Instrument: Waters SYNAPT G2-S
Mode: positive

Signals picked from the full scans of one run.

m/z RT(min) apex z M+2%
142.966 0.37 7.6e2 - -
207.111 0.37 2.7e2 - -
255.877 0.43 7.3e2 - -
130.086 0.76 2.6e3 - -
332.093 0.76 1.1e3 - -
215.054 0.76 8.2e2 - -
187.108 0.84 3.0e3 - -
159.077 0.84 2.8e3 - -
197.092 0.84 2.7e3 - -
136.061 0.84 2.7e3 - -
186.076 0.84 2.7e3 - -
114.091 0.84 2.5e3 - -
123.056 0.84 2.4e3 - -
255.097 0.84 2.3e3 - -
200.128 0.84 2.1e3 - -
217.154 0.84 2.1e3 - -
269.123 0.84 2.0e3 - -
172.097 0.84 1.9e3 - -
200.091 0.84 1.8e3 - -
147.076 0.84 1.4e3 - -
241.030 0.84 1.3e3 - -
112.050 0.90 2.9e3 - -
164.920 0.90 1.3e3 - -
171.150 0.90 6.7e2 - -
132.987 0.98 2.4e3 - -
230.011 1.04 2.3e3 - -
185.103 1.04 1.8e3 - -
173.961 1.04 1.1e3 - -
253.078 1.04 9.4e2 - -
261.987 1.04 9.2e2 - -
145.966 1.04 8.6e2 - -
101.976 1.04 6.5e2 - -
383.094 1.10 2.4e3 - -
389.131 1.10 2.3e3 - -
222.074 1.10 1.4e3 - -
350.124 1.10 1.3e3 - -
349.138 1.10 1.2e3 - -
354.128 1.10 1.0e3 - -
124.991 1.10 8.2e2 - -
361.007 1.10 7.8e2 - -
116.107 1.18 2.9e3 - -
180.102 1.18 2.4e3 - -
213.123 1.18 2.2e3 - -
353.083 1.18 2.1e3 - -
168.029 1.18 1.8e3 - -
211.107 1.18 1.7e3 - -
236.016 1.18 1.6e3 - -
227.139 1.18 1.5e3 - -
163.087 1.18 1.4e3 - -
341.028 1.18 8.7e2 - -
313.082 1.18 7.7e2 - -
230.102 1.23 2.9e3 - -
269.110 1.23 2.0e3 - -
184.097 1.23 1.7e3 - -
208.063 1.23 1.6e3 - -
229.031 1.23 1.5e3 - -
271.041 1.23 1.0e3 - -
281.074 1.23 9.8e2 - -
226.107 1.23 5.9e2 - -
164.107 1.31 2.4e3 - -
267.077 1.31 1.2e3 - -
121.076 1.31 6.7e2 - -
413.264 1.31 6.7e2 - -
406.095 1.31 5.6e2 - -
193.930 1.31 5.5e2 - -
311.122 1.31 5.0e2 - -
366.174 1.31 4.8e2 - -
153.911 1.31 4.1e2 - -
199.181 1.31 3.1e2 - -
136.931 1.37 2.7e3 - -
185.092 1.37 2.2e3 - -
182.045 1.37 1.6e3 - -
222.037 1.37 1.6e3 - -
167.084 1.37 1.3e3 - -
185.042 1.37 1.3e3 - -
276.180 1.37 5.1e2 - -
129.055 1.45 2.4e3 - -
143.082 1.45 1.8e3 - -
274.166 1.45 9.9e2 - -
234.085 1.45 9.0e2 - -
385.118 1.45 8.3e2 - -
283.080 1.45 4.8e2 - -
327.062 1.45 4.3e2 - -
126.971 1.45 3.9e2 - -
140.082 1.51 2.4e3 - -
148.039 1.51 2.3e3 - -
186.056 1.51 2.1e3 - -
112.076 1.51 2.1e3 - -
250.959 1.51 1.6e3 - -
166.122 1.51 1.6e3 - -
252.108 1.51 1.5e3 - -
195.912 1.51 1.0e3 - -
151.922 1.51 6.0e2 - -
341.047 1.56 2.6e3 - -
167.031 1.56 1.4e3 - -
155.082 1.56 1.2e3 - -
365.043 1.56 1.0e3 - -
359.036 1.56 8.9e2 - -
413.267 1.56 6.4e2 - -
182.996 1.56 6.3e2 - -
130.123 1.56 6.3e2 - -
144.992 1.56 5.4e2 - -
267.004 1.64 2.6e3 - -
322.038 1.64 2.1e3 - -
289.089 1.64 2.1e3 - -
159.065 1.64 1.9e3 - -
201.007 1.64 1.6e3 - -
113.964 1.64 1.2e3 - -
152.009 1.64 1.2e3 - -
117.935 1.64 3.7e2 - -
350.085 1.70 1.3e3 - -
375.223 1.70 1.2e3 - -
225.087 1.70 7.8e2 - -
199.059 1.84 2.6e3 - -
244.062 1.84 2.4e3 - -
125.071 1.84 2.4e3 - -
179.056 1.84 1.9e3 - -
202.086 1.84 1.9e3 - -
214.107 1.84 1.4e3 - -
222.113 1.92 2.8e3 - -
241.069 1.92 2.5e3 - -
204.102 1.92 2.4e3 - -
193.097 1.92 2.2e3 - -
182.118 1.92 2.2e3 - -
288.088 1.92 2.0e3 - -
205.048 1.92 1.9e3 - -
226.069 1.92 1.8e3 - -
124.076 1.92 1.7e3 - -
227.089 1.98 2.9e3 - -
250.109 1.98 2.7e3 - -
191.082 1.98 2.4e3 - -
240.086 1.98 2.1e3 - -
413.104 1.98 1.9e3 - -
236.128 1.98 1.9e3 - -
268.117 1.98 1.7e3 - -
239.140 1.98 1.6e3 - -
212.128 1.98 1.3e3 - -
383.094 2.04 2.9e3 - -
234.112 2.04 2.6e3 - -
339.068 2.04 2.5e3 - -
169.049 2.04 2.4e3 - -
177.102 2.04 2.4e3 - -
145.064 2.04 2.3e3 - -
252.123 2.04 2.3e3 - -
199.095 2.04 2.3e3 - -
183.064 2.04 2.1e3 - -
162.022 2.04 2.0e3 - -
108.044 2.04 1.9e3 - -
215.089 2.04 1.8e3 - -
135.092 2.04 1.7e3 - -
410.109 2.04 1.4e3 - -
422.143 2.04 1.4e3 - -
247.059 2.04 1.3e3 - -
278.102 2.12 2.8e3 - -
114.091 2.12 2.5e3 - -
169.134 2.12 2.3e3 - -
246.113 2.12 2.1e3 - -
437.106 2.12 1.7e3 - -
291.132 2.12 1.2e3 - -
421.110 2.12 1.1e3 - -
279.094 2.18 2.6e3 - -
429.171 2.18 1.7e3 - -
211.094 2.26 2.4e3 - -
359.132 2.26 2.3e3 - -
276.085 2.26 2.0e3 - -
233.128 2.26 1.7e3 - -
175.112 2.26 1.6e3 - -
343.136 2.26 1.6e3 - -
265.141 2.26 1.3e3 - -
168.102 2.32 2.6e3 - -
161.060 2.32 2.3e3 - -
437.140 2.32 1.8e3 - -
469.202 2.40 2.5e3 - -
249.147 2.40 1.4e3 - -
295.115 2.40 1.4e3 - -
288.124 2.40 1.0e3 - -
322.128 2.40 8.1e2 - -
227.126 2.46 2.9e3 - -
311.146 2.46 2.9e3 - -
249.073 2.46 2.4e3 - -
419.093 2.46 2.4e3 - -
183.101 2.46 2.1e3 - -
366.120 2.46 1.8e3 - -
371.131 2.46 1.7e3 - -
306.133 2.46 1.6e3 - -
361.147 2.46 1.4e3 - -
311.183 2.52 2.6e3 - -
262.109 2.52 2.5e3 - -
189.091 2.52 2.4e3 - -
251.089 2.52 2.1e3 - -
191.143 2.52 2.0e3 - -
325.162 2.52 1.9e3 - -
161.096 2.52 1.9e3 - -
209.154 2.52 1.6e3 - -
237.110 2.52 1.4e3 - -
255.120 2.52 1.3e3 - -
415.156 2.52 9.0e2 - -
441.136 2.60 2.1e3 - -
290.138 2.60 2.1e3 - -
203.069 2.60 1.9e3 - -
245.080 2.60 1.9e3 - -
277.106 2.60 1.8e3 - -
109.101 2.60 1.6e3 - -
147.117 2.60 1.6e3 - -
291.120 2.60 1.5e3 - -
203.107 2.60 9.2e2 - -
131.086 2.66 2.8e3 - -
281.135 2.66 1.5e3 - -
173.133 2.66 1.4e3 - -
453.172 2.66 1.4e3 - -
403.098 2.66 1.4e3 - -
137.096 2.74 2.9e3 - -
355.172 2.74 2.5e3 - -
303.085 2.74 1.8e3 - -
445.166 2.74 1.1e3 - -
339.177 2.74 9.5e2 - -
351.142 2.74 9.1e2 - -
173.096 2.80 2.8e3 - -
207.138 2.80 2.7e3 - -
163.112 2.80 2.7e3 - -
121.065 2.80 2.4e3 - -
225.148 2.80 1.5e3 - -
161.133 2.80 1.3e3 - -
291.085 2.80 7.9e2 - -
139.075 2.88 2.9e3 - -
304.154 2.94 2.7e3 - -
223.132 2.94 1.4e3 - -
338.160 2.94 1.2e3 - -
297.112 2.94 1.2e3 - -
335.147 2.94 9.0e2 - -
245.116 2.94 7.1e2 - -
235.095 3.00 2.7e3 - -
274.106 3.00 2.4e3 - -
293.147 3.00 2.3e3 - -
301.113 3.00 1.6e3 - -
111.081 3.00 1.0e3 - -
409.108 3.00 1.0e3 - -
234.114 3.00 5.0e2 - -
359.130 3.08 2.6e3 - -
261.072 3.08 1.5e3 - -
337.162 3.08 1.2e3 - -
203.180 3.08 7.9e2 - -
295.151 3.14 2.9e3 - -
287.125 3.14 2.6e3 - -
463.119 3.14 2.5e3 - -
247.132 3.14 2.5e3 - -
201.125 3.14 1.9e3 - -
467.153 3.14 1.9e3 - -
253.142 3.14 1.7e3 - -
351.104 3.14 1.4e3 - -
297.167 3.14 1.1e3 - -
219.174 3.14 8.4e2 - -
368.137 3.14 7.5e2 - -
269.149 3.22 2.9e3 - -
332.152 3.22 2.9e3 - -
161.060 3.22 2.8e3 - -
286.108 3.22 2.6e3 - -
469.165 3.22 2.0e3 - -
261.109 3.22 1.4e3 - -
465.170 3.22 1.2e3 - -
302.141 3.22 9.1e2 - -
236.096 3.22 4.6e2 - -
140.068 3.27 1.8e3 - -
153.055 3.27 1.6e3 - -
219.102 3.27 1.6e3 - -
265.143 3.27 1.4e3 - -
279.120 3.27 9.1e2 - -
207.112 3.27 7.9e2 - -
333.130 3.27 7.2e2 - -
443.124 3.27 4.5e2 - -
313.104 3.35 2.4e3 - -
399.164 3.35 2.1e3 - -
326.194 3.35 1.9e3 - -
219.138 3.35 1.4e3 - -
374.253 3.35 1.2e3 - -
275.126 3.35 1.1e3 - -
494.200 3.35 9.5e2 - -
231.137 3.35 8.8e2 - -
237.148 3.35 7.2e2 - -
273.166 3.41 1.6e3 - -
454.211 3.41 1.3e3 - -
371.128 3.41 9.5e2 - -
371.166 3.47 2.4e3 - -
247.095 3.47 1.8e3 - -
229.141 3.47 1.3e3 - -
250.112 3.47 1.2e3 - -
314.138 3.47 7.7e2 - -
401.119 3.47 7.3e2 - -
195.137 3.47 7.1e2 - -
261.147 3.47 5.6e2 - -
381.115 3.55 2.7e3 - -
269.136 3.55 2.6e3 - -
253.179 3.55 2.5e3 - -
698.104 3.55 2.2e3 - -
125.096 3.55 1.3e3 - -
233.154 3.55 8.9e2 - -
227.068 3.55 6.3e2 - -
111.044 3.55 6.2e2 - -
171.080 3.61 2.8e3 - -
239.126 3.61 2.7e3 - -
209.080 3.61 2.3e3 - -
309.166 3.61 2.0e3 1 -
469.177 3.61 1.6e3 - -
257.080 3.61 1.4e3 - -
142.966 3.61 7.3e2 - -
271.097 3.61 5.8e2 - -
149.132 3.61 4.6e2 - -
219.065 3.69 1.0e3 - -
303.130 3.69 5.5e2 - -
110.976 3.69 4.9e2 - -
267.156 3.75 1.2e3 - -
365.120 3.75 1.0e3 - -
401.140 3.83 2.6e3 - -
307.115 3.83 2.6e3 - -
173.078 3.83 2.5e3 - -
347.073 3.83 2.3e3 - -
231.100 3.83 1.6e3 - -
223.133 3.83 8.1e2 - -
144.081 3.83 6.0e2 - -
215.125 3.83 4.6e2 - -
269.136 3.88 2.9e3 - -
497.125 3.88 2.5e3 - -
313.161 3.88 2.1e3 - -
229.082 3.88 1.8e3 - -
161.096 3.88 1.4e3 - -
477.134 3.88 1.1e3 - -
273.111 3.88 8.3e2 - -
279.122 3.88 6.8e2 - -
245.894 3.88 6.3e2 - -
304.118 3.88 4.0e2 - -
274.107 3.88 3.1e2 - -
413.213 3.94 3.0e3 - -
443.154 3.94 2.9e3 - -
387.162 3.94 2.7e3 - -
251.125 3.94 2.5e3 - -
405.113 3.94 2.2e3 1 -
137.060 3.94 1.6e3 - -
277.141 3.94 1.0e3 - -
269.190 3.94 9.3e2 - -
505.127 3.94 7.8e2 - -
317.137 3.94 4.2e2 - -
132.081 4.02 2.4e3 - -
397.146 4.02 2.2e3 - -
173.132 4.02 1.2e3 - -
181.933 4.02 3.4e2 - -
153.020 4.08 8.3e2 - -
199.182 4.08 7.1e2 - -
282.222 4.08 5.3e2 - -
303.120 4.16 2.2e3 - -
204.086 4.16 1.3e3 - -
263.128 4.16 1.1e3 - -
523.250 4.16 1.0e3 1 -
138.055 4.16 6.3e2 - -
139.007 4.22 2.5e3 - -
399.161 4.22 2.3e3 - -
287.089 4.22 2.3e3 - -
133.065 4.22 1.8e3 - -
261.112 4.22 1.2e3 - -
431.133 4.22 1.2e3 - -
351.141 4.22 1.2e3 - -
411.160 4.22 1.2e3 - -
257.136 4.22 8.2e2 - -
214.986 4.22 4.5e2 - -
435.198 4.30 1.3e3 - -
219.063 4.30 1.1e3 - -
455.187 4.30 1.1e3 - -
516.262 4.30 8.2e2 - -
209.940 4.30 7.6e2 - -
156.042 4.30 4.8e2 - -
473.198 4.35 2.1e3 - -
221.115 4.35 1.7e3 - -
217.103 4.35 8.8e2 - -
199.148 4.35 8.6e2 - -
413.141 4.41 1.6e3 - -
271.204 4.41 1.1e3 - -
237.110 4.41 1.1e3 - -
467.153 4.41 5.5e2 - -
145.102 4.49 2.8e3 - -
133.102 4.49 2.7e3 - -
205.122 4.49 2.6e3 - -
143.086 4.49 2.4e3 - -
159.117 4.49 2.2e3 - -
132.081 4.49 2.2e3 - -
209.115 4.49 2.1e3 - -
183.116 4.49 2.1e3 - -
211.111 4.49 1.9e3 - -
128.062 4.49 1.8e3 - -
157.101 4.49 1.6e3 - -
173.096 4.49 1.6e3 - -
159.080 4.49 1.5e3 - -
213.128 4.49 1.5e3 - -
235.096 4.49 1.4e3 - -
189.127 4.49 1.4e3 - -
109.101 4.49 1.4e3 - -
171.117 4.49 1.4e3 - -
203.143 4.49 1.1e3 - -
175.148 4.49 1.1e3 - -
181.122 4.49 1.1e3 - -
141.069 4.49 1.0e3 - -
145.064 4.49 1.0e3 - -
